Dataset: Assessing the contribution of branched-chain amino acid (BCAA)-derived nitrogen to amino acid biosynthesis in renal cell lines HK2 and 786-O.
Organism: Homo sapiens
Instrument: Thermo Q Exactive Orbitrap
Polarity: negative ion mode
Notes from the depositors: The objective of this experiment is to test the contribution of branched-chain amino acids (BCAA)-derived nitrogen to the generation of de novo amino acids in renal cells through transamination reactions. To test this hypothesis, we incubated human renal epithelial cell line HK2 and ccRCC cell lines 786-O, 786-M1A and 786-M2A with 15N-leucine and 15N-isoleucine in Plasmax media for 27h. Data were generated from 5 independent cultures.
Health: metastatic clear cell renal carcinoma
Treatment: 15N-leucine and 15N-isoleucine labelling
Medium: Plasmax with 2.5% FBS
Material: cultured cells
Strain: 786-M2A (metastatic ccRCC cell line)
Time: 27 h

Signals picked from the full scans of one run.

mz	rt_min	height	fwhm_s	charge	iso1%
307.166	1.50	1.5e5	25	-	-
372.160	1.50	1.5e5	10	-	-
374.139	1.50	1.4e5	8	-	-
599.321	1.50	1.4e5	12	-	-
236.105	1.50	1.2e5	9	-	-
295.133	1.50	1.1e5	8	-	-
325.165	1.50	1.1e5	10	-	-
291.042	1.50	1.1e5	8	-	-
361.150	1.50	1.1e5	5	-	-
363.160	1.50	1.0e5	9	-	-
353.317	1.50	9.8e4	8	-	-
295.155	1.50	9.7e4	14	-	-
195.139	1.50	9.2e4	9	-	-
263.141	1.50	9.1e4	8	-	-
621.304	1.50	8.7e4	6	-	-
341.160	1.50	8.4e4	17	-	-
313.238	1.50	8.3e4	12	-	-
298.072	1.50	7.7e4	9	-	-
313.129	1.50	7.3e4	9	-	-
324.290	1.50	7.3e4	13	-	-
521.311	1.50	7.0e4	5	-	-
271.118	1.50	6.7e4	24	-	-
311.150	1.50	6.6e4	9	-	-
467.264	1.50	6.6e4	12	-	-
522.283	1.50	5.8e4	6	-	-
528.272	1.52	8.8e5	10	1	30
253.144	1.52	8.8e5	9	1	15
552.272	1.52	7.5e5	9	1	31
125.900	1.52	5.5e5	17	-	-
554.288	1.52	4.5e5	10	1	32
506.288	1.52	3.8e5	9	1	32
223.028	1.52	3.1e5	14	-	-
421.240	1.52	2.4e5	9	-	-
209.154	1.52	2.3e5	9	-	-
530.290	1.52	1.9e5	9	-	-
524.298	1.52	1.8e5	10	1	30
207.139	1.52	1.7e5	12	-	-
597.304	1.52	1.6e5	9	-	-
359.165	1.52	1.5e5	9	-	-
381.191	1.52	1.1e5	9	-	-
616.471	1.52	1.0e5	9	-	-
499.217	1.52	8.4e4	9	-	-
273.134	1.52	7.4e4	12	-	-
257.139	1.52	6.7e4	17	-	-
648.424	1.52	6.5e4	6	-	-
225.795	1.52	5.8e4	23	-	-
167.071	1.52	5.5e4	26	-	-
411.238	1.55	9.3e5	10	1	24
427.233	1.55	7.1e5	10	1	28
221.154	1.55	5.7e5	10	1	13
209.094	1.55	3.0e5	8	-	-
235.133	1.55	3.0e5	10	-	-
409.223	1.55	2.9e5	10	-	-
425.217	1.55	2.7e5	10	1	27
528.309	1.55	2.2e5	10	-	-
211.133	1.55	1.9e5	17	-	-
223.133	1.55	1.7e5	21	-	-
417.226	1.55	1.5e5	13	-	-
556.304	1.55	1.5e5	10	1	44
362.172	1.55	1.2e5	10	-	-
526.258	1.55	1.1e5	9	-	-
207.087	1.55	1.1e5	9	-	-
98.813	1.55	1.1e5	12	-	-
415.233	1.55	1.0e5	12	-	-
413.217	1.55	1.0e5	12	-	-
305.175	1.55	8.9e4	26	-	-
241.056	1.55	8.8e4	14	-	-
325.286	1.55	8.5e4	8	-	-
330.171	1.55	8.3e4	26	-	-
300.087	1.55	8.0e4	18	-	-
299.026	1.55	6.6e4	17	-	-
151.076	1.55	6.4e4	21	-	-
524.278	1.57	9.5e5	9	1	31
526.293	1.57	6.5e5	9	1	29
249.032	1.57	5.2e5	8	1	20
443.228	1.57	5.0e5	12	1	26
459.223	1.57	3.3e5	9	1	20
502.295	1.57	2.4e5	10	1	29
633.375	1.57	2.2e5	14	1	40
447.214	1.57	2.1e5	12	-	-
735.530	1.57	2.0e5	12	1	64
462.298	1.57	1.8e5	12	-	-
498.262	1.57	1.7e5	10	-	-
568.361	1.57	1.4e5	10	-	-
530.324	1.57	1.3e5	9	-	-
93.019	1.57	1.2e5	10	-	-
429.213	1.57	1.0e5	8	-	-
610.335	1.57	9.4e4	9	-	-
307.155	1.57	9.2e4	16	-	-
565.349	1.57	7.7e4	10	-	-
449.212	1.57	7.7e4	9	-	-
441.213	1.57	7.5e4	8	-	-
263.165	1.57	7.1e4	9	-	-
463.210	1.57	6.4e4	10	-	-
506.325	1.57	5.5e4	5	-	-
478.293	1.59	8.5e5	10	1	25
464.314	1.59	3.4e5	12	1	29
480.309	1.59	3.0e5	12	1	28
475.169	1.59	2.0e5	16	-	-
143.915	1.59	1.8e5	41	-	-
490.229	1.59	1.7e5	14	1	32
429.079	1.59	1.6e5	12	-	-
355.064	1.59	1.4e5	13	-	-
262.144	1.59	1.4e5	28	-	-
247.082	1.59	1.0e5	6	-	-
225.149	1.59	8.6e4	10	-	-
476.277	1.59	8.6e4	8	-	-
111.009	1.59	8.0e4	16	-	-
247.170	1.59	7.7e4	13	-	-
207.830	1.59	6.6e4	9	-	-
283.118	1.59	5.6e4	19	-	-
436.283	1.61	2.6e5	10	1	28
329.161	1.61	2.4e5	12	-	-
584.357	1.61	2.2e5	10	1	26
494.325	1.61	1.7e5	10	-	-
373.142	1.61	1.5e5	13	-	-
506.223	1.61	1.2e5	10	1	43
239.092	1.61	9.6e4	9	-	-
195.079	1.61	9.2e4	6	-	-
450.262	1.61	7.7e4	9	-	-
435.251	1.61	6.9e4	13	-	-
235.121	1.61	6.7e4	21	-	-
360.257	1.61	6.2e4	8	-	-
153.092	1.61	5.8e4	15	-	-
566.347	1.61	5.8e4	9	-	-
556.325	1.63	4.1e5	9	1	26
582.340	1.63	4.0e5	10	1	32
402.176	1.63	3.7e5	10	1	20
477.167	1.63	1.9e5	17	1	29
540.330	1.63	1.8e5	10	-	-
375.157	1.63	1.8e5	8	-	-
242.176	1.63	1.7e5	7	-	-
166.040	1.63	1.3e5	9	-	-
351.033	1.63	1.3e5	7	-	-
275.113	1.63	1.3e5	9	-	-
452.278	1.63	1.1e5	9	-	-
149.009	1.63	9.2e4	19	-	-
369.191	1.63	8.8e4	10	-	-
193.086	1.63	7.8e4	12	-	-
451.150	1.63	7.6e4	35	-	-
255.102	1.63	7.5e4	5	-	-
219.184	1.63	5.8e4	9	-	-
409.236	1.63	5.8e4	12	-	-
185.118	1.63	5.7e4	8	-	-
248.973	1.65	5.9e5	8	-	-
385.150	1.65	1.6e5	12	-	-
526.314	1.65	1.4e5	9	-	-
476.173	1.65	5.8e4	10	-	-
512.298	1.65	5.5e4	5	-	-
129.092	1.67	6.4e5	39	-	-
125.900	1.67	4.4e5	11	-	-
245.096	1.67	3.0e5	8	-	-
188.075	1.67	2.7e5	6	-	-
171.102	1.67	2.6e5	8	-	-
353.160	1.67	2.2e5	8	-	-
238.108	1.67	1.4e5	25	-	-
355.176	1.67	1.1e5	9	-	-
554.309	1.67	7.2e4	8	-	-
197.081	1.67	6.2e4	10	-	-
387.166	1.70	5.4e5	6	-	-
403.160	1.70	2.7e5	8	-	-
146.024	1.70	2.3e5	75	-	-
341.280	1.70	1.1e5	5	-	-
328.155	1.70	6.3e4	22	-	-
121.029	1.72	7.4e5	31	-	-
197.093	1.72	2.5e5	5	-	-
182.045	1.72	1.4e5	5	-	-
215.092	1.72	1.4e5	24	-	-
155.071	1.72	1.2e5	10	-	-
227.092	1.72	1.1e5	13	-	-
241.144	1.72	9.5e4	24	-	-
154.063	1.72	9.4e4	6	-	-
199.061	1.72	8.2e4	9	-	-
257.102	1.72	6.9e4	10	-	-
160.043	1.74	6.8e5	5	-	-
103.040	1.74	4.7e5	6	-	-
595.328	1.74	3.3e5	5	-	-
345.155	1.74	2.7e5	5	-	-
227.129	1.74	2.7e5	6	-	-
211.097	1.74	1.2e5	10	-	-
93.019	1.74	1.1e5	6	-	-
199.097	1.74	9.9e4	14	-	-
233.102	1.74	9.5e4	6	-	-
187.097	1.74	8.4e4	25	-	-
226.108	1.74	8.4e4	24	-	-
389.153	1.76	9.3e5	4	-	-
205.064	1.76	7.9e5	7	1	8
84.009	1.76	5.3e5	44	-	-
153.071	1.76	4.2e5	6	-	-
523.270	1.76	4.0e5	5	-	-
203.049	1.76	3.5e5	6	-	-
244.118	1.76	3.0e5	9	-	-
188.092	1.76	2.7e5	16	-	-
366.165	1.76	2.6e5	5	-	-
138.086	1.76	2.6e5	7	-	-
189.076	1.76	2.2e5	16	-	-
178.051	1.76	1.8e5	6	-	-
140.071	1.76	1.7e5	18	-	-
245.056	1.76	1.6e5	7	-	-
156.066	1.76	1.4e5	11	-	-
136.070	1.76	1.4e5	6	-	-
201.077	1.76	1.4e5	6	-	-
223.074	1.76	1.4e5	6	-	-
181.070	1.76	1.4e5	6	-	-
207.012	1.76	1.3e5	6	-	-
246.077	1.76	1.2e5	9	-	-
219.186	1.76	1.1e5	16	-	-
279.070	1.76	1.0e5	6	-	-
240.124	1.76	5.6e4	11	-	-
116.928	1.78	7.3e5	10	-	-
176.038	1.78	5.2e5	7	-	-
268.059	1.78	5.0e5	10	-	-
267.064	1.78	2.5e5	7	-	-
283.007	1.78	2.5e5	6	-	-
170.082	1.78	2.1e5	9	-	-
147.030	1.78	1.8e5	16	-	-
187.060	1.78	1.0e5	16	-	-
351.020	1.78	9.5e4	8	-	-
243.087	1.78	7.8e4	17	-	-
416.992	1.78	7.7e4	5	-	-
142.051	1.78	7.6e4	15	-	-
105.936	1.80	7.8e5	22	-	-
353.048	1.80	6.4e5	11	1	27
80.012	1.80	2.4e5	95	-	-
76.970	1.80	1.8e5	44	-	-
242.103	1.80	1.5e5	18	-	-
435.024	1.80	1.3e5	10	-	-
254.080	1.80	7.7e4	9	-	-
158.082	1.80	6.0e4	6	-	-
95.980	1.82	3.6e5	49	-	-
156.943	1.82	2.1e5	20	-	-
96.009	1.82	2.0e5	170	-	-
168.050	1.82	1.0e5	37	-	-
88.040	1.82	1.0e5	5	-	-
183.112	1.82	1.0e5	5	-	-
161.045	1.82	1.0e5	14	-	-
183.153	1.82	8.0e4	6	-	-
146.028	1.82	7.4e4	8	-	-
206.046	1.82	7.1e4	11	-	-
96.960	1.82	5.8e4	16	-	-
130.095	1.82	5.7e4	23	-	-
201.113	1.82	5.5e4	9	-	-
281.098	1.84	7.2e5	9	1	9
437.213	1.84	4.3e5	8	1	21
102.064	1.84	2.0e5	162	-	-
154.037	1.84	1.5e5	35	-	-
183.102	1.84	1.4e5	5	-	-
298.029	1.84	1.3e5	9	-	-
303.080	1.84	8.2e4	8	-	-
318.028	1.84	7.6e4	8	-	-
121.029	1.86	7.2e5	29	-	-
96.969	1.86	2.6e5	36	-	-
178.815	1.86	2.5e5	43	-	-
80.917	1.86	2.4e5	10	-	-
392.068	1.86	1.9e5	11	-	-
176.817	1.86	1.6e5	31	-	-
300.027	1.86	1.3e5	9	-	-
146.082	1.86	1.3e5	10	-	-
322.076	1.86	1.3e5	8	-	-
240.085	1.86	1.1e5	9	-	-
219.101	1.86	7.5e4	15	-	-
224.762	1.86	7.0e4	13	-	-
134.961	1.86	6.5e4	14	-	-
614.353	1.86	6.1e4	9	-	-
114.056	1.86	5.6e4	27	-	-
90.971	1.89	9.5e5	5	-	-
105.936	1.89	7.9e5	40	-	-
129.092	1.89	6.2e5	14	-	-
125.900	1.89	3.5e5	10	-	-
203.834	1.89	2.2e5	24	-	-
235.953	1.89	1.7e5	45	-	-
159.066	1.89	1.5e5	28	-	-
93.019	1.89	1.2e5	15	-	-
117.928	1.89	1.1e5	39	-	-
207.829	1.89	1.1e5	9	-	-
194.048	1.89	7.0e4	6	-	-
165.019	1.91	4.4e5	25	-	-
107.934	1.91	3.6e5	32	-	-
164.035	1.91	3.5e5	16	-	-
272.883	1.91	1.7e5	48	-	-
180.812	1.91	1.3e5	22	-	-
116.035	1.91	6.9e4	16	-	-
249.781	1.91	6.3e4	14	-	-
170.996	1.93	8.1e5	23	-	-
154.947	1.93	7.1e5	37	-	-
232.924	1.93	5.5e5	35	-	-
84.009	1.93	5.1e5	45	1	6
103.999	1.93	4.5e5	31	-	-
173.957	1.93	4.0e5	18	1	15
102.056	1.93	3.2e5	33	-	-
174.954	1.93	2.6e5	16	-	-
76.970	1.93	2.5e5	9	-	-
195.905	1.93	2.2e5	43	-	-
140.919	1.93	1.5e5	16	-	-
222.914	1.93	1.5e5	15	-	-
252.883	1.93	1.1e5	15	-	-
254.881	1.93	9.8e4	16	-	-
198.954	1.93	9.5e4	54	-	-
222.764	1.93	9.3e4	38	-	-
219.166	1.93	8.6e4	13	-	-
192.911	1.93	6.8e4	13	-	-
234.921	1.93	6.5e4	9	-	-
272.921	1.93	6.0e4	13	-	-
220.766	1.93	5.7e4	9	-	-
90.971	1.95	8.9e5	11	-	-
80.917	1.95	2.5e5	9	-	-
142.917	1.95	1.5e5	21	-	-
130.051	1.95	1.5e5	18	-	-
132.923	1.95	1.2e5	15	-	-
233.924	1.95	1.2e5	14	-	-
328.879	1.95	1.1e5	13	-	-
313.930	1.95	1.0e5	14	-	-
262.907	1.95	9.8e4	18	-	-
155.946	1.95	7.3e4	13	-	-
394.850	1.95	6.8e4	16	-	-
98.967	1.95	6.7e4	25	-	-
105.960	1.95	6.0e4	13	-	-
96.985	1.95	5.9e4	24	-	-
219.186	1.97	7.9e4	11	-	-
126.905	1.97	6.9e4	15	-	-
109.052	1.97	5.7e4	10	-	-
187.007	1.99	1.0e5	24	-	-
213.963	2.01	3.9e5	24	-	-
78.919	2.01	1.8e5	20	-	-
207.012	2.01	1.0e5	14	-	-
172.991	2.03	2.9e5	25	-	-
125.899	2.03	2.6e5	19	-	-
115.920	2.03	1.3e5	41	-	-
98.949	2.05	3.3e5	9	-	-
132.923	2.05	1.4e5	21	-	-
310.902	2.05	7.6e4	9	-	-
305.081	2.05	7.4e4	19	-	-
213.185	2.05	7.1e4	16	-	-
105.960	2.05	6.5e4	8	-	-
165.963	2.05	5.4e4	6	-	-
100.946	2.07	1.0e5	8	-	-
75.015	2.09	8.3e4	6	-	-
104.987	2.09	8.3e4	20	-	-
183.090	2.12	2.5e5	9	-	-
160.061	2.12	1.0e5	31	-	-
219.184	2.14	9.0e4	28	-	-
351.021	2.14	8.4e4	11	-	-
245.056	2.14	8.1e4	14	-	-
183.058	2.16	1.1e5	19	-	-
183.109	2.16	9.9e4	14	-	-
149.968	2.16	6.4e4	8	-	-
129.092	2.18	6.3e5	20	-	-
108.996	2.18	3.0e5	30	-	-
103.999	2.20	4.6e5	18	-	-
114.901	2.20	6.8e4	14	-	-
400.867	2.22	2.1e5	45	-	-
80.917	2.22	1.4e5	10	-	-
186.973	2.22	9.8e4	28	-	-
224.762	2.22	6.9e4	9	-	-
334.896	2.24	2.6e5	45	-	-
145.123	2.24	2.3e5	132	-	-
125.900	2.24	2.2e5	21	-	-
160.849	2.24	6.7e4	21	-	-
440.860	2.26	5.9e4	10	-	-
116.928	2.28	6.4e5	13	-	-
76.970	2.28	1.8e5	9	-	-
162.902	2.28	1.3e5	20	-	-
164.899	2.28	9.3e4	21	-	-
301.071	2.28	8.6e4	263	-	-
197.031	2.30	7.4e4	19	-	-
213.186	2.30	6.8e4	25	-	-
244.905	2.30	5.6e4	21	-	-
103.999	2.32	4.5e5	26	-	-
162.960	2.32	3.6e5	48	-	-
77.013	2.32	3.2e5	31	-	-
294.903	2.32	2.0e5	49	-	-
105.037	2.32	6.0e4	20	-	-
228.931	2.35	4.5e5	48	-	-
188.939	2.35	2.1e5	52	-	-
166.957	2.35	1.4e5	50	-	-
377.982	2.35	6.4e4	15	-	-
107.934	2.37	2.9e5	8	-	-
146.966	2.37	2.8e5	25	-	-
80.917	2.37	1.2e5	16	-	-
312.914	2.37	1.0e5	43	-	-
268.924	2.37	8.5e4	28	-	-
140.978	2.37	8.5e4	30	-	-
75.015	2.39	6.6e4	8	-	-
199.133	2.41	8.0e4	13	-	-
88.040	2.41	6.4e4	8	-	-
206.949	2.43	9.6e4	45	-	-
219.186	2.43	9.4e4	23	-	-
244.170	2.43	8.9e4	21	-	-
191.128	2.45	5.8e4	18	-	-
129.092	2.47	6.0e5	13	1	10
196.866	2.47	4.2e5	45	-	-
122.967	2.47	1.5e5	254	-	-
207.829	2.47	1.1e5	29	-	-
214.070	2.47	8.5e4	11	-	-
253.057	2.47	7.9e4	9	-	-
307.166	2.47	6.7e4	11	-	-
194.868	2.49	4.6e5	62	-	-
135.971	2.49	2.9e5	25	-	-
125.900	2.49	2.3e5	6	-	-
235.121	2.49	8.4e4	20	-	-
